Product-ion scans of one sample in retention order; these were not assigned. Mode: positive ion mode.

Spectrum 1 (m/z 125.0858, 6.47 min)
81.0523 16
83.0350 10
83.0601 100
84.0417 11
84.0570 20
97.0463 9
107.0583 20
125.0859 57

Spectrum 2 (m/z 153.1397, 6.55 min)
80.0492 12
84.0841 14
92.0548 11
95.0596 18
125.1061 13
153.1408 100

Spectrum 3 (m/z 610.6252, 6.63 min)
85.1008 6
86.0983 11
125.0012 5
184.0728 39
268.3063 4
281.2974 17
282.2810 100
282.3181 20
283.2823 28
283.3179 6
299.3100 10
309.3331 8
310.2249 3
310.2773 3
310.3109 73
311.3174 21
327.3400 15
328.3412 4
520.5879 10
538.5973 9
565.5742 13
608.6772 4

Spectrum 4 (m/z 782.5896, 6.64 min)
86.0964 21
104.1085 2
125.0006 17
184.0745 100
185.0779 3

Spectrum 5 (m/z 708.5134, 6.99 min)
91.0540 6
147.1185 18
184.0772 5
251.0492 35
252.0546 5
307.1107 11
327.0789 100
328.0837 25
383.1415 62
384.1447 16
439.2047 76
440.2047 25
495.2675 94
496.2734 22
551.3300 44
552.3331 13
607.3920 36
608.3898 9
663.4508 16
664.4575 12
704.8018 7
708.5140 9

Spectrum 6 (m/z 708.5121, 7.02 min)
91.0535 12
147.1182 24
251.0490 30
307.1115 18
327.0794 100
328.0826 19
383.1427 89
384.1449 26
439.2042 71
440.2078 26
495.2684 88
496.2711 26
497.2734 7
551.3319 42
552.3318 9
607.3922 40
608.3939 19
663.4557 24
664.4606 11
704.8109 6
705.7990 7
708.5140 12

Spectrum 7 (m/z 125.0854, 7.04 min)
78.0283 12
81.0565 11
83.0598 100
84.0461 14
84.0589 13
107.0398 8
107.0613 38
125.0885 70

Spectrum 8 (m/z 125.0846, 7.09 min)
83.0597 100
84.0601 12
107.0609 20
111.0665 7
125.0827 48

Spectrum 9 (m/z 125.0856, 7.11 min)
80.0573 15
81.0531 22
83.0615 100
84.0588 33
97.0488 14
107.0642 24
125.0882 62

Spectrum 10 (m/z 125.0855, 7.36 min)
80.0496 12
82.9384 11
83.0605 100
84.0481 28
100.9461 10
107.0579 31
109.0368 12
109.0631 19
125.0830 92

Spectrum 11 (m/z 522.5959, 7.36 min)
91.0587 5
93.0660 6
124.9971 4
147.1105 3
180.1107 3
184.0708 6
199.1130 4
265.9752 4
267.2759 5
270.3115 3
271.3250 4
273.1377 5
281.2844 3
284.3006 8
347.1325 4
352.3941 4
355.1865 3
376.3710 3
400.3486 5
405.2298 3
519.5786 4
522.5980 100

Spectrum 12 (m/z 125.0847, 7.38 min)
80.0483 7
83.0608 100
84.0592 9
84.0767 8
96.0802 8
98.0710 6
107.0601 48
125.0846 45

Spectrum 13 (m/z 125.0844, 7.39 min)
80.0514 4
81.0527 9
83.0603 100
84.0621 13
106.9941 5
107.0573 9
125.0834 32

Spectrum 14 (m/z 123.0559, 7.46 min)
78.0343 8
79.0396 7
80.0497 100
82.0534 6
83.0607 67
84.0556 6
95.0603 5
96.0461 27
98.9504 6
105.0473 8
106.0281 9
107.0594 6
107.0689 6
108.0698 8
109.0618 6
123.0535 58

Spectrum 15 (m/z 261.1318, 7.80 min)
95.0140 12
104.0605 12
105.0499 23
107.0613 15
122.0708 19
133.0603 5
146.0931 8
149.9024 14
150.9926 7
165.0685 21
171.1106 6
188.1145 13
188.1465 15
189.0723 12
226.9091 7
261.1312 100

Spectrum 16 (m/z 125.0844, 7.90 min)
79.0369 11
80.0459 16
83.0604 100
84.0461 12
84.0628 31
107.0615 88
125.0828 88

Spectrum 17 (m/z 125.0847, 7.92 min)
78.0370 14
79.0538 10
80.0493 9
81.0499 3
83.0611 100
84.0434 32
106.0627 6
108.0620 6
109.0735 8
125.0836 99

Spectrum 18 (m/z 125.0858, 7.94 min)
83.0459 15
83.0602 77
84.0585 17
98.0964 10
125.0846 100

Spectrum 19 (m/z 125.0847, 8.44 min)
81.0403 10
83.0604 100
84.0445 8
107.0595 18

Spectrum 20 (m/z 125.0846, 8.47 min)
83.0594 100
84.0437 28
107.0599 10
125.0859 93

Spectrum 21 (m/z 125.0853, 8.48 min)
83.0599 94
84.0434 35
90.9216 7
90.9467 16
97.0748 10
107.0595 25
125.0878 100

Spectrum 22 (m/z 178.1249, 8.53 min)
91.0539 100
93.0567 10
95.0616 15
96.0438 11
97.0722 9
119.0493 28
120.0803 12
136.0950 12
162.0828 14
163.1125 30
164.0500 15
178.1273 21

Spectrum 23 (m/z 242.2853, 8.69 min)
106.0734 13
111.0338 11
113.0157 15
116.0626 11
120.0891 13
123.1172 11
129.0463 5
140.1091 14
147.0781 16
173.0861 13
223.1589 9
242.2884 100

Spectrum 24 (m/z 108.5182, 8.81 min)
74.9387 11
81.0446 9
88.0044 14
97.0076 35
98.9589 11
101.9482 6
105.9466 7
106.0156 100

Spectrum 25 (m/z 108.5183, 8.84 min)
78.9985 14
88.0055 35
89.0004 12
97.0082 72
105.9421 10
106.0143 100

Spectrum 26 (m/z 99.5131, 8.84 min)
74.9359 22
77.4935 35
92.9471 48
97.0101 100

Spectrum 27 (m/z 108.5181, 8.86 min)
74.9366 6
84.0019 9
92.9502 8
97.0097 87
98.0141 9
99.0072 12
102.9475 10
105.9919 3
106.0151 100
107.0114 28

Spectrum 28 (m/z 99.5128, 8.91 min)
74.9381 21
79.0007 13
87.0080 9
88.0057 44
90.9481 13
92.9486 15
97.0100 100
98.0070 12

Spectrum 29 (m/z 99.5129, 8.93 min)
74.9375 21
83.0859 7
87.0052 25
87.9914 12
88.0047 22
89.0004 8
90.9508 13
92.9464 10
94.9429 3
96.0057 9
97.0100 100
98.0128 9

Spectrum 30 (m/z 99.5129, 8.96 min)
74.9376 15
84.9469 5
85.9411 7
87.0011 10
88.0056 35
90.9482 25
92.9484 8
93.9470 6
96.0098 29
97.0114 100
98.0097 19

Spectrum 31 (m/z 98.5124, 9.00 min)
86.0059 10
87.0057 35
88.9529 23
89.9386 12
90.9473 77
91.0092 5
93.0092 15
95.0118 20
96.0097 100
97.0084 41

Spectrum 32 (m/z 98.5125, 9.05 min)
74.9372 10
76.9307 10
77.9997 27
80.0015 15
84.0031 29
87.0045 80
88.0040 15
90.9332 16
90.9462 9
92.9504 26
93.0059 14
96.0102 100

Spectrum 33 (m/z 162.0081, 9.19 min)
78.9303 23
84.9599 100
96.0670 10
108.9595 10
116.9723 21
118.9414 10
120.9821 8
121.0782 14
121.9673 10
137.9575 16
147.0762 13
148.9773 13
153.0063 6
154.9383 8
155.9799 19
158.9581 12

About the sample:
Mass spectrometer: maXis
Run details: run type: blank
Project: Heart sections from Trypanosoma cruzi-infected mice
